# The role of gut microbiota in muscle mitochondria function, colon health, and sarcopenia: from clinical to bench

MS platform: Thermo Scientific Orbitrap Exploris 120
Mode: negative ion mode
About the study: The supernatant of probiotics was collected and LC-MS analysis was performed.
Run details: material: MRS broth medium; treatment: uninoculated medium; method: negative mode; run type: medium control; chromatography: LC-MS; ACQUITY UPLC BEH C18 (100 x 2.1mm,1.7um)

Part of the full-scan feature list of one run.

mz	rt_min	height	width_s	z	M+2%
686.3	4.11	1.0e5	3	-	-
324.5	4.11	9.7e4	3	-	-
584.3	4.11	6.7e4	4	-	-
189.1	4.12	1.7e6	5	-	-
324.0	4.12	4.6e5	3	-	-
722.4	4.12	2.8e5	3	1	-
252.9	4.12	2.0e5	5	-	-
722.9	4.12	1.9e5	5	-	-
654.2	4.12	1.7e5	3	-	-
716.4	4.12	9.7e4	3	-	-
830.4	4.12	9.5e4	5	-	-
613.3	4.12	9.1e4	6	-	-
715.9	4.12	8.9e4	4	-	-
792.3	4.12	8.2e4	4	-	-
297.2	4.12	8.0e4	8	-	-
504.2	4.12	7.6e4	5	-	-
109.0	4.12	6.4e4	16	-	-
556.2	4.13	8.1e5	3	1	8
477.1	4.13	6.5e5	3	-	-
256.1	4.13	4.4e5	3	-	-
598.3	4.13	3.9e5	4	1	-
566.3	4.13	2.8e5	5	1	-
515.2	4.13	2.7e5	3	-	-
371.2	4.13	2.5e5	3	-	-
670.2	4.13	2.0e5	3	-	-
705.8	4.13	1.9e5	3	1	-
718.8	4.13	1.9e5	3	-	-
762.3	4.13	1.6e5	5	1	-
592.2	4.13	1.4e5	3	-	-
968.4	4.13	1.3e5	5	-	-
727.3	4.13	9.9e4	5	-	-
778.9	4.13	8.1e4	5	-	-
785.4	4.13	8.1e4	3	-	-
647.8	4.13	4.9e4	3	-	-
379.1	4.14	1.5e6	3	1	-
347.1	4.14	1.3e6	3	-	-
327.1	4.14	8.0e5	3	-	-
426.6	4.14	7.7e5	3	1	-
694.3	4.14	7.2e5	3	1	-
444.2	4.14	6.3e5	3	-	-
789.3	4.14	4.5e5	3	1	-
377.1	4.14	4.0e5	5	-	-
207.0	4.14	2.9e5	4	-	-
344.0	4.14	2.5e5	3	-	-
331.1	4.14	2.3e5	11	-	-
420.2	4.14	2.2e5	3	-	-
427.1	4.14	2.2e5	3	-	-
384.2	4.14	2.2e5	3	-	-
718.3	4.14	2.0e5	3	-	-
216.0	4.14	2.0e5	3	-	-
393.1	4.14	1.8e5	3	1	-
392.2	4.14	1.8e5	3	-	-
455.7	4.14	1.6e5	4	-	-
582.3	4.14	1.4e5	12	-	-
706.3	4.14	1.2e5	4	-	-
771.4	4.14	1.1e5	6	-	-
441.2	4.14	1.0e5	3	-	-
967.9	4.14	9.9e4	6	1	-
889.4	4.14	9.2e4	4	-	-
790.9	4.14	8.7e4	4	-	-
1062.5	4.14	7.6e4	3	-	-
761.3	4.14	7.4e4	6	-	-
145.1	4.14	7.1e4	5	-	-
456.2	4.14	6.5e4	7	-	-
684.3	4.14	5.3e4	7	-	-
79.0	4.14	5.2e4	3	-	-
190.0	4.15	1.5e6	8	-	-
458.1	4.15	8.5e5	3	-	-
475.2	4.15	6.3e5	3	1	-
731.3	4.15	5.0e5	4	1	-
731.8	4.15	4.6e5	3	1	-
502.2	4.15	3.6e5	3	-	-
209.0	4.15	3.3e5	5	-	-
458.6	4.15	3.1e5	3	-	-
628.3	4.15	2.4e5	3	-	-
657.3	4.15	1.8e5	5	-	-
576.3	4.15	1.3e5	5	-	-
622.3	4.15	1.3e5	3	-	-
341.1	4.15	1.2e5	4	-	-
465.2	4.15	1.1e5	5	-	-
843.4	4.15	1.1e5	5	-	-
603.3	4.15	1.1e5	6	-	-
842.9	4.15	1.1e5	4	1	-
657.8	4.15	1.0e5	4	-	-
854.1	4.15	9.7e4	3	-	-
440.1	4.15	8.0e4	3	-	-
917.3	4.15	7.7e4	8	-	-
840.4	4.15	6.0e4	4	-	-
409.1	4.16	1.7e6	3	1	-
642.3	4.16	1.3e6	3	1	6
550.2	4.16	7.6e5	3	1	-
171.0	4.16	7.2e5	4	-	-
374.2	4.16	6.8e5	3	1	-
349.1	4.16	5.6e5	3	1	-
360.1	4.16	5.3e5	3	-	-
541.2	4.16	4.8e5	3	-	-
406.2	4.16	4.3e5	3	-	-
176.1	4.16	3.0e5	13	-	-
553.2	4.16	2.7e5	3	-	-
370.2	4.16	2.6e5	4	-	-
